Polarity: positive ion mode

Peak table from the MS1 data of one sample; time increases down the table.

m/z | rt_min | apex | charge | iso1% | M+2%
511.504 | 16.60 | 2.2e1 | - | - | -
742.704 | 16.60 | 2.1e1 | - | - | -
756.720 | 16.60 | 1.6e1 | - | - | -
547.504 | 16.61 | 4.2e1 | - | - | -
587.532 | 16.61 | 3.3e1 | - | - | -
341.259 | 16.61 | 2.6e1 | - | - | -
401.935 | 16.61 | 2.3e1 | - | - | -
326.879 | 16.61 | 2.0e1 | - | - | -
635.617 | 16.62 | 7.0e1 | - | - | -
662.647 | 16.62 | 6.7e1 | - | - | -
591.550 | 16.62 | 5.7e1 | - | - | -
672.640 | 16.62 | 5.5e1 | - | - | -
529.406 | 16.62 | 4.9e1 | - | - | -
556.577 | 16.62 | 4.4e1 | - | - | -
698.672 | 16.62 | 3.1e1 | - | - | -
184.984 | 16.62 | 1.8e1 | - | - | -
553.550 | 16.62 | 5.0e1 | - | - | -
666.677 | 16.62 | 4.8e1 | 1 | 59 | -
525.517 | 16.62 | 4.6e1 | - | - | -
688.671 | 16.62 | 4.4e1 | - | - | -
111.020 | 16.62 | 3.9e1 | - | - | -
714.668 | 16.62 | 3.0e1 | - | - | -
732.719 | 16.62 | 2.3e1 | - | - | -
456.458 | 16.62 | 1.5e1 | - | - | -
676.662 | 16.63 | 6.0e1 | - | - | -
512.516 | 16.63 | 5.8e1 | - | - | -
603.554 | 16.63 | 5.7e1 | - | - | -
353.304 | 16.63 | 4.5e1 | - | - | -
508.492 | 16.63 | 4.3e1 | - | - | -
485.375 | 16.63 | 3.4e1 | 1 | 50 | -
558.496 | 16.63 | 3.4e1 | - | - | -
494.464 | 16.63 | 3.0e1 | - | - | -
678.670 | 16.64 | 5.4e1 | - | - | -
528.538 | 16.64 | 3.4e1 | - | - | -
544.488 | 16.64 | 3.3e1 | - | - | -
490.427 | 16.64 | 2.4e1 | - | - | -
663.476 | 16.64 | 2.3e1 | - | - | -
555.447 | 16.64 | 1.4e1 | - | - | -
554.556 | 16.65 | 6.8e1 | - | - | -
690.681 | 16.65 | 6.4e1 | - | - | -
637.638 | 16.65 | 5.7e1 | - | - | -
600.540 | 16.65 | 5.6e1 | - | - | -
535.484 | 16.65 | 5.3e1 | - | - | -
397.326 | 16.65 | 4.6e1 | - | - | -
645.607 | 16.65 | 4.5e1 | - | - | -
399.315 | 16.65 | 3.6e1 | - | - | -
700.677 | 16.65 | 3.4e1 | - | - | -
629.558 | 16.65 | 3.4e1 | - | - | -
557.466 | 16.65 | 2.4e1 | - | - | -
773.778 | 16.65 | 1.6e1 | - | - | -
229.133 | 16.65 | 1.2e1 | - | - | -
579.569 | 16.66 | 5.5e1 | - | - | -
629.574 | 16.66 | 4.1e1 | - | - | -
677.686 | 16.66 | 2.6e1 | - | - | -
147.935 | 16.66 | 2.1e1 | - | - | -
478.439 | 16.66 | 2.0e1 | - | - | -
520.484 | 16.67 | 4.5e1 | - | - | -
615.554 | 16.67 | 4.0e1 | - | - | -
649.647 | 16.67 | 3.9e1 | - | - | -
443.323 | 16.67 | 3.7e1 | - | - | -
639.646 | 16.67 | 3.3e1 | - | - | -
707.682 | 16.67 | 1.9e1 | - | - | -
443.347 | 16.68 | 4.4e1 | - | - | -
542.555 | 16.68 | 3.8e1 | - | - | -
673.630 | 16.68 | 3.5e1 | - | - | -
659.635 | 16.68 | 3.1e1 | - | - | -
570.593 | 16.68 | 2.9e1 | - | - | -
691.690 | 16.68 | 2.5e1 | - | - | -
504.455 | 16.68 | 2.3e1 | - | - | -
357.264 | 16.68 | 2.0e1 | - | - | -
624.631 | 16.68 | 7.1e1 | - | - | -
783.570 | 16.68 | 6.2e1 | - | - | -
561.520 | 16.68 | 4.5e1 | - | - | -
656.602 | 16.68 | 4.2e1 | - | - | -
469.921 | 16.68 | 3.4e1 | - | - | -
719.711 | 16.68 | 2.9e1 | - | - | -
422.335 | 16.68 | 2.6e1 | - | - | -
495.453 | 16.68 | 1.5e1 | - | - | -
462.852 | 16.68 | 1.3e1 | - | - | -
362.930 | 16.69 | 5.9e1 | - | - | -
692.700 | 16.69 | 5.4e1 | - | - | -
700.665 | 16.69 | 3.7e1 | - | - | -
689.684 | 16.69 | 2.9e1 | - | - | -
838.809 | 16.69 | 1.9e1 | - | - | -
710.688 | 16.69 | 1.8e1 | - | - | -
522.500 | 16.70 | 6.4e1 | - | - | -
371.307 | 16.70 | 5.2e1 | - | - | -
802.778 | 16.70 | 2.3e1 | - | - | -
671.617 | 16.70 | 2.2e1 | - | - | -
395.300 | 16.70 | 1.7e1 | - | - | -
607.598 | 16.71 | 6.5e1 | - | - | -
676.674 | 16.71 | 5.8e1 | - | - | -
678.693 | 16.71 | 5.1e1 | 1 | 59 | -
687.644 | 16.71 | 3.0e1 | - | - | -
528.549 | 16.71 | 2.9e1 | - | - | -
487.358 | 16.71 | 2.8e1 | - | - | -
605.897 | 16.71 | 2.4e1 | - | - | -
470.461 | 16.71 | 2.3e1 | - | - | -
672.641 | 16.72 | 5.4e1 | - | - | -
666.671 | 16.72 | 5.1e1 | - | - | -
704.687 | 16.72 | 4.8e1 | - | - | -
627.562 | 16.72 | 3.9e1 | - | - | -
555.560 | 16.72 | 3.8e1 | - | - | -
702.692 | 16.72 | 3.5e1 | - | - | -
494.472 | 16.72 | 3.3e1 | - | - | -
637.636 | 16.72 | 3.3e1 | - | - | -
715.677 | 16.72 | 2.1e1 | - | - | -
500.502 | 16.72 | 1.9e1 | - | - | -
136.019 | 16.72 | 1.6e1 | - | - | -
595.587 | 16.73 | 6.2e1 | - | - | -
663.653 | 16.73 | 4.7e1 | - | - | -
626.568 | 16.73 | 4.6e1 | - | - | -
535.498 | 16.73 | 3.7e1 | - | - | -
197.977 | 16.73 | 1.6e1 | - | - | -
477.407 | 16.73 | 1.2e1 | - | - | -
619.593 | 16.73 | 5.2e1 | - | - | -
496.486 | 16.73 | 4.7e1 | - | - | -
689.671 | 16.73 | 3.5e1 | - | - | -
716.704 | 16.73 | 3.4e1 | - | - | -
701.678 | 16.73 | 2.7e1 | - | - | -
541.549 | 16.73 | 2.5e1 | - | - | -
597.489 | 16.73 | 1.7e1 | - | - | -
479.440 | 16.73 | 1.2e1 | - | - | -
706.688 | 16.74 | 4.8e1 | - | - | -
692.704 | 16.74 | 4.5e1 | - | - | -
569.574 | 16.74 | 4.3e1 | - | - | -
506.476 | 16.74 | 3.2e1 | - | - | -
327.255 | 16.74 | 1.6e1 | - | - | -
526.526 | 16.75 | 6.2e1 | - | - | -
676.662 | 16.75 | 5.8e1 | - | - | -
575.531 | 16.75 | 4.8e1 | - | - | -
583.595 | 16.75 | 4.5e1 | - | - | -
498.901 | 16.75 | 4.4e1 | - | - | -
734.765 | 16.75 | 3.4e1 | - | - | -
685.624 | 16.75 | 3.3e1 | - | - | -
702.864 | 16.75 | 3.1e1 | - | - | -
744.721 | 16.75 | 2.7e1 | - | - | -
610.164 | 16.75 | 1.4e1 | - | - | -
607.594 | 16.76 | 7.0e1 | - | - | -
616.583 | 16.76 | 6.9e1 | - | - | -
115.088 | 16.76 | 6.8e1 | - | - | -
586.527 | 16.76 | 5.0e1 | - | - | -
656.611 | 16.76 | 4.5e1 | - | - | -
129.988 | 16.76 | 3.9e1 | - | - | -
665.663 | 16.76 | 3.5e1 | - | - | -
102.092 | 16.76 | 1.8e1 | - | - | -
102.126 | 16.76 | 1.2e1 | - | - | -
645.603 | 16.77 | 5.1e1 | - | - | -
528.557 | 16.77 | 2.2e1 | - | - | -
147.933 | 16.77 | 1.8e1 | - | - | -
105.959 | 16.77 | 1.3e1 | - | - | -
660.631 | 16.78 | 6.4e1 | - | - | -
631.594 | 16.78 | 5.3e1 | - | - | -
539.528 | 16.78 | 4.6e1 | - | - | -
702.683 | 16.78 | 4.2e1 | - | - | -
525.518 | 16.78 | 3.9e1 | - | - | -
668.624 | 16.78 | 3.6e1 | - | - | -
482.468 | 16.78 | 3.6e1 | - | - | -
714.686 | 16.78 | 3.5e1 | - | - | -
687.666 | 16.78 | 2.7e1 | - | - | -
466.427 | 16.78 | 2.3e1 | - | - | -
491.423 | 16.78 | 2.0e1 | - | - | -
485.490 | 16.78 | 1.5e1 | - | - | -
493.453 | 16.78 | 1.4e1 | - | - | -
567.560 | 16.79 | 5.8e1 | - | - | -
635.622 | 16.79 | 5.8e1 | - | - | -
487.365 | 16.79 | 4.3e1 | - | - | -
523.509 | 16.79 | 3.9e1 | - | - | -
654.599 | 16.79 | 3.1e1 | - | - | -
543.443 | 16.79 | 2.4e1 | - | - | -
478.420 | 16.79 | 2.1e1 | - | - | -
170.095 | 16.79 | 1.9e1 | - | - | -
488.420 | 16.79 | 1.3e1 | - | - | -
243.946 | 16.79 | 1.2e1 | - | - | -
549.512 | 16.79 | 4.3e1 | - | - | -
639.645 | 16.79 | 4.3e1 | - | - | -
561.501 | 16.79 | 3.6e1 | - | - | -
341.270 | 16.79 | 2.9e1 | - | - | -
149.025 | 16.79 | 1.7e1 | - | - | -
652.665 | 16.80 | 7.3e1 | - | - | -
524.511 | 16.80 | 7.0e1 | - | - | -
577.549 | 16.80 | 6.1e1 | - | - | -
623.626 | 16.80 | 5.1e1 | - | - | -
533.480 | 16.80 | 4.0e1 | - | - | -
587.530 | 16.80 | 3.9e1 | - | - | -
530.460 | 16.80 | 2.8e1 | - | - | -
527.536 | 16.80 | 2.4e1 | - | - | -
509.481 | 16.80 | 2.4e1 | - | - | -
490.440 | 16.80 | 2.0e1 | - | - | -
464.416 | 16.80 | 1.8e1 | - | - | -
522.498 | 16.81 | 6.3e1 | - | - | -
561.510 | 16.81 | 4.7e1 | - | - | -
698.653 | 16.81 | 4.0e1 | - | - | -
559.492 | 16.81 | 3.7e1 | - | - | -
521.490 | 16.81 | 2.8e1 | - | - | -
529.543 | 16.81 | 1.3e1 | - | - | -
547.495 | 16.82 | 4.4e1 | - | - | -
399.304 | 16.82 | 3.8e1 | - | - | -
700.671 | 16.82 | 3.7e1 | - | - | -
478.436 | 16.82 | 2.6e1 | - | - | -
557.476 | 16.82 | 2.6e1 | - | - | -
470.461 | 16.82 | 2.3e1 | - | - | -
499.391 | 16.82 | 2.1e1 | - | - | -
217.103 | 16.82 | 1.9e1 | - | - | -
692.687 | 16.83 | 4.0e1 | - | - | -
544.476 | 16.83 | 3.5e1 | - | - | -
598.514 | 16.83 | 2.7e1 | - | - | -
401.935 | 16.83 | 2.4e1 | - | - | -
609.613 | 16.84 | 7.1e1 | - | - | -
678.678 | 16.84 | 6.4e1 | - | - | -
544.114 | 16.84 | 3.4e1 | - | - | -
519.461 | 16.84 | 3.0e1 | - | - | -
445.318 | 16.84 | 1.8e1 | - | - | -
588.551 | 16.84 | 7.3e1 | - | - | -
637.633 | 16.84 | 5.3e1 | - | - | -
643.591 | 16.84 | 4.3e1 | - | - | -
563.539 | 16.84 | 3.9e1 | - | - | -
611.631 | 16.84 | 3.6e1 | - | - | -
355.273 | 16.84 | 3.4e1 | - | - | -
369.297 | 16.84 | 1.6e1 | - | - | -
540.550 | 16.85 | 6.5e1 | - | - | -
598.616 | 16.85 | 4.9e1 | - | - | -
657.595 | 16.85 | 3.6e1 | - | - | -
714.678 | 16.85 | 3.2e1 | - | - | -
570.483 | 16.85 | 3.2e1 | - | - | -
341.264 | 16.85 | 2.5e1 | - | - | -
558.093 | 16.85 | 1.7e1 | - | - | -
483.464 | 16.85 | 1.5e1 | - | - | -
449.364 | 16.85 | 1.4e1 | - | - | -
551.178 | 16.86 | 6.9e1 | - | - | -
595.590 | 16.86 | 6.5e1 | - | - | -
560.514 | 16.86 | 6.5e1 | - | - | -
546.497 | 16.86 | 5.7e1 | - | - | -
600.548 | 16.86 | 5.4e1 | - | - | -
572.519 | 16.86 | 4.7e1 | - | - | -
507.454 | 16.86 | 2.8e1 | - | - | -
639.534 | 16.86 | 1.9e1 | - | - | -
554.557 | 16.87 | 7.3e1 | - | - | -
534.493 | 16.87 | 6.0e1 | - | - | -
510.502 | 16.87 | 5.7e1 | - | - | -
518.463 | 16.87 | 3.6e1 | - | - | -
540.165 | 16.87 | 3.2e1 | - | - | -
525.515 | 16.88 | 3.8e1 | - | - | -
149.933 | 16.88 | 1.8e1 | - | - | -
782.706 | 16.88 | 1.3e1 | - | - | -
526.524 | 16.89 | 6.0e1 | - | - | -
528.540 | 16.89 | 3.0e1 | - | - | -
625.653 | 16.89 | 2.6e1 | - | - | -
529.451 | 16.89 | 2.5e1 | - | - | -
490.427 | 16.89 | 2.2e1 | - | - | -
654.694 | 16.89 | 2.1e1 | - | - | -
796.762 | 16.89 | 1.4e1 | - | - | -
565.550 | 16.90 | 5.7e1 | - | - | -
628.580 | 16.90 | 5.6e1 | - | - | -
704.709 | 16.90 | 4.8e1 | - | - | -
706.721 | 16.90 | 4.1e1 | - | - | -
495.464 | 16.90 | 1.9e1 | - | - | -
593.573 | 16.90 | 6.4e1 | - | - | -
534.504 | 16.90 | 6.1e1 | - | - | -
770.838 | 16.90 | 4.2e1 | - | - | -
147.932 | 16.90 | 2.2e1 | - | - | -
588.542 | 16.91 | 6.8e1 | - | - | -
684.638 | 16.91 | 4.3e1 | - | - | -
640.585 | 16.91 | 4.1e1 | - | - | -
466.427 | 16.91 | 2.3e1 | - | - | -
726.653 | 16.91 | 2.0e1 | - | - | -
760.739 | 16.91 | 1.7e1 | - | - | -
754.718 | 16.91 | 1.6e1 | - | - | -
577.543 | 16.92 | 5.9e1 | - | - | -
670.626 | 16.92 | 4.8e1 | - | - | -
587.523 | 16.92 | 4.0e1 | - | - | -
720.742 | 16.92 | 2.1e1 | - | - | -
727.673 | 16.92 | 1.9e1 | - | - | -
369.287 | 16.92 | 1.4e1 | - | - | -
171.149 | 16.92 | 1.3e1 | - | - | -
658.617 | 16.93 | 6.7e1 | - | - | -
642.588 | 16.93 | 5.7e1 | - | - | -
586.527 | 16.93 | 4.8e1 | - | - | -
714.681 | 16.93 | 3.4e1 | - | - | -
679.686 | 16.93 | 3.2e1 | - | - | -
690.676 | 16.94 | 6.5e1 | - | - | -
647.611 | 16.94 | 5.9e1 | - | - | -
634.877 | 16.94 | 3.5e1 | - | - | -
556.490 | 16.94 | 3.2e1 | - | - | -
599.526 | 16.94 | 3.1e1 | - | - | -
671.617 | 16.94 | 2.9e1 | - | - | -
838.829 | 16.94 | 2.2e1 | - | - | -
505.447 | 16.94 | 2.2e1 | - | - | -
495.473 | 16.94 | 2.1e1 | - | - | -
605.568 | 16.95 | 6.8e1 | - | - | -
579.559 | 16.95 | 6.7e1 | - | - | -
570.599 | 16.95 | 4.0e1 | - | - | -
533.474 | 16.95 | 3.7e1 | - | - | -
675.653 | 16.95 | 3.6e1 | - | - | -
521.482 | 16.95 | 3.4e1 | - | - | -
556.579 | 16.95 | 3.4e1 | - | - | -
696.637 | 16.95 | 3.4e1 | - | - | -
591.562 | 16.95 | 7.1e1 | - | - | -
716.697 | 16.95 | 4.2e1 | - | - | -
399.309 | 16.95 | 3.8e1 | - | - | -
639.660 | 16.95 | 3.3e1 | - | - | -
766.735 | 16.95 | 2.2e1 | - | - | -
327.254 | 16.95 | 1.5e1 | - | - | -
662.647 | 16.96 | 7.4e1 | - | - | -
644.606 | 16.96 | 7.2e1 | - | - | -
686.655 | 16.96 | 5.1e1 | 1 | 49 | -
629.575 | 16.96 | 3.8e1 | - | - | -
802.789 | 16.96 | 2.6e1 | - | - | -
680.690 | 16.97 | 5.5e1 | - | - | -
754.699 | 16.97 | 1.8e1 | - | - | -
438.402 | 16.97 | 1.7e1 | - | - | -
414.277 | 16.98 | 4.3e1 | - | - | -
498.502 | 16.98 | 3.5e1 | - | - | -
341.280 | 16.98 | 3.3e1 | - | - | -
712.678 | 16.98 | 3.2e1 | - | - | -
102.090 | 16.98 | 2.5e1 | - | - | -
530.820 | 16.98 | 2.1e1 | - | - | -
567.567 | 16.99 | 5.7e1 | - | - | -
601.538 | 16.99 | 4.3e1 | - | - | -
708.702 | 16.99 | 3.2e1 | - | - | -
572.512 | 17.00 | 5.0e1 | - | - | -
559.498 | 17.00 | 3.3e1 | - | - | -
249.168 | 17.00 | 1.6e1 | - | - | -
697.651 | 17.01 | 5.7e1 | - | - | -
698.656 | 17.01 | 4.9e1 | - | - | -
629.565 | 17.01 | 4.9e1 | - | - | -
284.181 | 17.01 | 4.3e1 | - | - | -
362.933 | 17.01 | 5.8e1 | - | - | -
407.337 | 17.01 | 3.8e1 | - | - | -
555.570 | 17.01 | 3.1e1 | - | - | -
651.668 | 17.02 | 5.0e1 | - | - | -
587.529 | 17.02 | 4.3e1 | - | - | -
685.429 | 17.02 | 4.2e1 | - | - | -
535.503 | 17.02 | 3.9e1 | - | - | -
211.170 | 17.02 | 2.7e1 | - | - | -
506.473 | 17.03 | 4.3e1 | - | - | -
734.762 | 17.03 | 4.2e1 | - | - | -
129.989 | 17.03 | 4.1e1 | - | - | -
384.346 | 17.03 | 1.9e1 | - | - | -
692.692 | 17.04 | 6.6e1 | - | - | -
663.665 | 17.04 | 4.9e1 | - | - | -
482.463 | 17.04 | 4.2e1 | - | - | -
703.676 | 17.04 | 3.5e1 | - | - | -
715.685 | 17.04 | 3.1e1 | - | - | -
391.287 | 17.04 | 2.8e1 | - | - | -
327.247 | 17.04 | 1.8e1 | - | - | -
589.542 | 17.05 | 6.5e1 | - | - | -
595.601 | 17.05 | 6.4e1 | - | - | -
546.495 | 17.05 | 5.6e1 | - | - | -
754.736 | 17.05 | 2.2e1 | - | - | -
394.316 | 17.05 | 1.8e1 | - | - | -
456.439 | 17.05 | 1.3e1 | - | - | -
647.623 | 17.06 | 6.9e1 | - | - | -
704.682 | 17.06 | 5.5e1 | - | - | -
129.988 | 17.06 | 4.3e1 | - | - | -
530.470 | 17.06 | 3.6e1 | - | - | -
712.667 | 17.06 | 3.5e1 | - | - | -
527.531 | 17.06 | 3.2e1 | - | - | -
355.279 | 17.06 | 3.1e1 | - | - | -
559.489 | 17.06 | 3.0e1 | - | - | -
721.737 | 17.06 | 1.9e1 | - | - | -
654.619 | 17.06 | 6.3e1 | - | - | -
508.483 | 17.06 | 5.7e1 | - | - | -
659.629 | 17.06 | 5.3e1 | - | - | -
691.673 | 17.06 | 4.0e1 | - | - | -
570.491 | 17.06 | 3.9e1 | - | - | -
726.686 | 17.06 | 3.6e1 | - | - | -
547.483 | 17.06 | 3.4e1 | - | - | -
741.865 | 17.06 | 2.5e1 | - | - | -
773.790 | 17.06 | 2.3e1 | - | - | -
774.757 | 17.06 | 2.1e1 | - | - | -
515.346 | 17.06 | 1.5e1 | - | - | -
603.560 | 17.07 | 7.2e1 | - | - | -
702.685 | 17.07 | 6.5e1 | - | - | -
600.541 | 17.07 | 6.3e1 | - | - | -
583.597 | 17.07 | 6.1e1 | - | - | -
586.533 | 17.07 | 5.9e1 | - | - | -
563.532 | 17.07 | 5.7e1 | - | - | -
537.513 | 17.07 | 5.6e1 | - | - | -
671.617 | 17.07 | 3.4e1 | - | - | -
483.462 | 17.07 | 2.2e1 | - | - | -
499.510 | 17.07 | 1.7e1 | - | - | -
513.402 | 17.07 | 1.7e1 | - | - | -
570.590 | 17.08 | 4.9e1 | - | - | -
696.644 | 17.08 | 4.4e1 | - | - | -
544.483 | 17.08 | 4.1e1 | - | - | -
585.503 | 17.08 | 3.5e1 | - | - | -
742.700 | 17.08 | 3.3e1 | - | - | -
411.345 | 17.08 | 2.9e1 | - | - | -
217.108 | 17.08 | 1.8e1 | - | - | -
945.805 | 17.08 | 1.8e1 | - | - | -
745.740 | 17.08 | 1.5e1 | - | - | -
532.480 | 17.09 | 5.9e1 | - | - | -
673.628 | 17.09 | 4.5e1 | - | - | -
714.668 | 17.09 | 4.4e1 | - | - | -
627.549 | 17.09 | 3.6e1 | - | - | -
569.475 | 17.09 | 2.6e1 | - | - | -
515.420 | 17.09 | 1.5e1 | - | - | -
543.571 | 17.09 | 1.4e1 | - | - | -
692.695 | 17.10 | 6.8e1 | - | - | -
